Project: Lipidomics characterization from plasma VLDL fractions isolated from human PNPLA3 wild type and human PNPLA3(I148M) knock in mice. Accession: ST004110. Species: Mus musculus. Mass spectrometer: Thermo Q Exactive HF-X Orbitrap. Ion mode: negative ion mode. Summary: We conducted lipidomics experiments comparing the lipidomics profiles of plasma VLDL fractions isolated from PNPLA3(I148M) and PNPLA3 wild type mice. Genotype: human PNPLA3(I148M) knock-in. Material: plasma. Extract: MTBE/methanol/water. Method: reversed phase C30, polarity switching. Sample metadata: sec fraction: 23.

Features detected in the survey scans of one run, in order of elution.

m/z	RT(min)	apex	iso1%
265.148	25.21	8.4e4	-
247.094	25.22	1.2e5	-
529.472	25.22	1.2e5	-
346.872	25.22	1.2e5	-
225.897	25.22	1.1e5	-
297.153	25.22	9.9e4	-
267.010	25.22	9.2e4	-
514.922	25.22	9.0e4	-
525.471	25.22	8.6e4	-
402.985	25.22	8.5e4	-
456.898	25.22	6.6e4	-
567.537	25.22	6.1e4	-
471.146	25.24	7.5e4	-
719.588	25.24	6.8e4	-
607.605	25.24	5.5e4	-
510.882	25.25	8.1e4	-
290.111	25.25	7.3e4	-
606.849	25.25	7.2e4	-
584.907	25.27	7.1e4	-
279.121	25.27	6.2e4	-
384.114	25.28	6.7e4	-
355.124	25.30	8.7e4	-
578.870	25.30	7.2e4	-
276.103	25.30	6.7e4	-
278.111	25.31	1.8e5	-
253.089	25.31	1.8e5	-
381.151	25.31	1.4e5	-
570.890	25.31	8.7e4	-
311.098	25.32	1.4e5	-
200.919	25.32	1.4e5	-
229.131	25.32	1.3e5	-
304.127	25.32	1.0e5	-
300.132	25.32	1.0e5	-
308.917	25.32	7.7e4	-
397.889	25.32	7.3e4	-
297.082	25.32	6.9e4	-
369.140	25.32	6.6e4	-
205.052	25.32	5.7e4	-
356.119	25.34	1.7e5	-
724.874	25.34	1.7e5	-
397.146	25.34	1.7e5	-
266.910	25.34	1.4e5	-
385.147	25.34	1.2e5	-
467.948	25.34	1.2e5	-
379.151	25.34	1.2e5	-
507.876	25.34	1.1e5	-
413.141	25.34	9.4e4	-
402.885	25.34	8.4e4	-
604.873	25.34	7.0e4	-
297.169	25.34	6.3e4	-
216.112	25.34	6.2e4	-
343.136	25.34	6.1e4	-
411.162	25.35	2.0e5	-
272.137	25.35	1.8e5	-
347.169	25.35	1.8e5	-
369.153	25.35	1.7e5	-
333.153	25.35	1.7e5	-
400.910	25.35	1.7e5	-
258.121	25.35	1.6e5	-
792.861	25.35	1.5e5	-
315.143	25.35	1.5e5	-
386.180	25.35	1.4e5	-
344.119	25.35	1.4e5	-
373.185	25.35	1.3e5	-
468.897	25.35	1.2e5	-
345.153	25.35	1.2e5	-
387.164	25.35	1.2e5	-
425.141	25.35	1.2e5	-
385.939	25.35	1.2e5	-
441.136	25.35	1.1e5	-
363.004	25.35	1.1e5	-
355.174	25.35	1.1e5	-
582.881	25.35	1.0e5	-
416.190	25.35	1.0e5	-
219.110	25.35	1.0e5	-
287.148	25.35	9.9e4	-
330.900	25.35	9.9e4	-
321.132	25.35	9.5e4	-
276.131	25.35	9.5e4	-
345.103	25.35	9.4e4	-
235.919	25.35	9.1e4	-
262.117	25.35	9.0e4	-
399.960	25.35	8.7e4	-
227.115	25.35	8.4e4	-
213.049	25.35	7.3e4	-
242.126	25.35	7.2e4	-
302.147	25.35	5.4e4	-
446.906	25.37	2.0e5	-
328.904	25.37	2.0e5	-
327.143	25.37	1.9e5	-
295.016	25.37	1.9e5	-
264.935	25.37	1.9e5	-
229.916	25.37	1.8e5	-
457.217	25.37	1.8e5	-
498.917	25.37	1.7e5	-
514.893	25.37	1.5e5	-
475.809	25.37	1.5e5	44
396.892	25.37	1.5e5	-
439.156	25.37	1.4e5	-
439.206	25.37	1.4e5	-
285.967	25.37	1.3e5	-
443.202	25.37	1.2e5	-
325.163	25.37	1.2e5	-
339.179	25.37	1.2e5	-
318.142	25.37	1.1e5	-
425.191	25.37	1.0e5	-
383.169	25.37	1.0e5	-
349.140	25.37	1.0e5	-
311.148	25.37	1.0e5	-
555.215	25.37	9.9e4	-
262.912	25.37	9.9e4	-
536.885	25.37	9.8e4	-
334.898	25.37	9.1e4	-
327.093	25.37	8.7e4	-
413.191	25.37	8.7e4	-
270.121	25.37	8.2e4	-
471.232	25.37	7.9e4	-
301.526	25.37	7.0e4	-
337.164	25.37	6.6e4	-
284.137	25.37	6.2e4	-
341.158	25.38	1.7e5	-
385.185	25.38	1.6e5	-
427.206	25.38	1.5e5	-
276.973	25.38	1.4e5	-
487.227	25.38	1.4e5	-
361.185	25.38	1.1e5	-
257.919	25.38	1.1e5	-
370.185	25.38	8.9e4	-
301.153	25.38	8.4e4	-
314.147	25.38	7.7e4	-
323.148	25.38	7.6e4	-
634.891	25.38	7.4e4	-
356.169	25.38	7.1e4	-
484.178	25.38	6.7e4	-
399.162	25.38	6.4e4	-
249.002	25.40	1.7e5	-
429.172	25.40	1.5e5	-
259.105	25.40	1.4e5	-
441.222	25.40	1.2e5	-
261.914	25.40	1.0e5	-
336.942	25.40	9.5e4	-
356.924	25.40	9.2e4	-
227.900	25.40	7.6e4	-
349.875	25.40	7.1e4	-
467.201	25.40	5.0e4	-
272.960	25.41	1.7e5	-
273.084	25.41	1.4e5	-
245.089	25.41	8.3e4	-
398.179	25.41	7.9e4	-
484.229	25.41	5.3e4	-
248.949	25.43	1.9e5	-
250.981	25.43	1.9e5	-
259.936	25.43	1.8e5	-
229.937	25.43	1.5e5	-
247.983	25.43	1.3e5	-
202.918	25.43	1.0e5	-
403.093	25.43	9.7e4	-
303.887	25.43	9.2e4	-
301.889	25.43	9.1e4	-
239.903	25.43	8.4e4	-
264.030	25.43	7.1e4	-
235.085	25.43	6.8e4	-
201.135	25.43	6.4e4	-
424.912	25.43	5.4e4	-
317.966	25.44	1.7e5	-
220.877	25.44	9.9e4	-
237.931	25.44	8.9e4	-
235.933	25.44	7.8e4	-
288.140	25.46	8.2e4	-
344.091	25.46	4.9e4	-
249.118	25.50	5.0e4	-
248.945	25.52	1.4e5	-
224.880	25.52	6.0e4	-
249.214	25.52	5.3e4	-
469.782	25.53	1.8e5	-
511.793	25.53	1.6e5	-
293.885	25.53	1.3e5	-
307.937	25.53	8.8e4	-
224.915	25.55	9.5e4	-
249.009	25.56	8.5e4	-
273.034	25.58	5.1e4	-
222.878	25.59	1.4e5	-
233.126	25.64	1.2e5	-
372.902	25.67	2.0e5	-
440.889	25.67	1.6e5	-
508.876	25.67	8.2e4	-
226.918	25.68	6.3e4	-
544.848	25.73	5.3e4	-
502.860	25.74	8.4e4	-
638.836	25.74	5.3e4	-
612.836	25.74	5.0e4	-
203.060	25.76	1.3e5	-
247.983	25.77	1.8e5	-
209.927	25.77	1.8e5	-
229.937	25.77	1.7e5	-
250.981	25.77	1.5e5	-
285.909	25.77	1.4e5	-
299.919	25.77	1.3e5	-
365.884	25.77	9.8e4	-
219.878	25.77	8.1e4	-
275.880	25.77	7.9e4	-
322.887	25.77	6.7e4	-
434.872	25.79	1.1e5	-
224.919	25.83	1.1e5	-
217.112	25.83	4.9e4	-
248.898	25.96	2.1e5	-
319.890	25.96	7.6e4	-
257.919	25.97	6.7e4	-
284.943	26.05	5.0e4	-
249.002	26.06	1.1e5	-
248.949	26.06	8.9e4	-
248.945	26.08	9.2e4	-
202.918	26.20	1.7e5	-
248.945	26.28	7.9e4	-
256.881	26.29	6.9e4	-
249.042	26.34	1.7e5	-
266.910	26.40	5.5e4	-
225.897	26.41	1.2e5	-
348.859	26.41	1.0e5	-
249.006	26.41	8.7e4	-
246.853	26.41	8.7e4	-
215.868	26.41	8.1e4	-
303.914	26.41	7.2e4	-
324.869	26.41	6.6e4	-
248.850	26.41	6.4e4	-
258.878	26.41	6.3e4	-
299.919	26.41	6.0e4	-
326.866	26.41	5.2e4	-
273.034	26.41	5.1e4	-
272.899	26.44	6.6e4	-
248.897	26.49	1.4e5	-
248.949	26.49	7.6e4	-
224.918	26.49	6.3e4	-
249.042	26.54	1.8e5	-
248.997	26.58	8.5e4	-
249.964	26.66	6.2e4	-
249.041	26.75	1.0e5	-
224.915	26.77	5.6e4	-
248.939	26.80	7.4e4	-
248.997	26.97	8.7e4	-
249.006	27.09	8.7e4	-
248.905	27.19	1.4e5	-
224.914	27.21	6.3e4	-
248.950	27.22	6.8e4	-
249.041	27.29	1.3e5	-
214.879	27.29	5.3e4	-
224.919	27.30	6.9e4	-
249.002	27.41	8.9e4	-
232.932	27.41	5.0e4	-
248.945	27.44	1.2e5	-
248.906	27.45	1.3e5	-
316.948	27.61	6.1e4	-
328.904	27.61	6.0e4	-
390.822	27.64	5.5e4	-
210.898	27.65	5.1e4	-
396.891	27.67	5.0e4	-
236.930	27.74	9.3e4	-
224.916	27.80	6.9e4	-
225.897	27.86	6.5e4	-
224.919	27.89	8.0e4	-
390.873	27.91	5.1e4	-
242.176	27.91	4.8e4	-
325.185	27.94	8.3e4	-
265.071	27.97	5.5e4	-
232.932	28.01	5.0e4	-
249.964	28.06	6.2e4	-
343.995	28.15	5.5e4	-
224.916	28.24	8.4e4	-
249.010	28.24	7.0e4	-
212.979	28.24	6.2e4	-
384.936	28.24	4.9e4	-
248.730	28.33	5.8e4	-
343.995	28.34	5.4e4	-
394.891	28.37	5.0e4	-
248.938	28.39	8.9e4	-
229.998	28.42	5.9e4	-
481.924	28.45	5.2e4	-
248.850	28.49	4.9e4	-
248.941	28.57	1.5e5	-
348.857	28.57	5.6e4	-
248.830	28.57	5.4e4	-
249.214	28.61	5.0e4	-
248.730	28.63	5.7e4	-
267.919	28.70	4.9e4	-
248.827	28.76	4.9e4	-
328.904	28.78	7.5e4	-
394.891	28.78	5.0e4	-
248.954	28.79	2.0e5	-
249.051	28.79	1.4e5	-
481.924	28.79	4.9e4	-
235.919	28.88	5.5e4	-
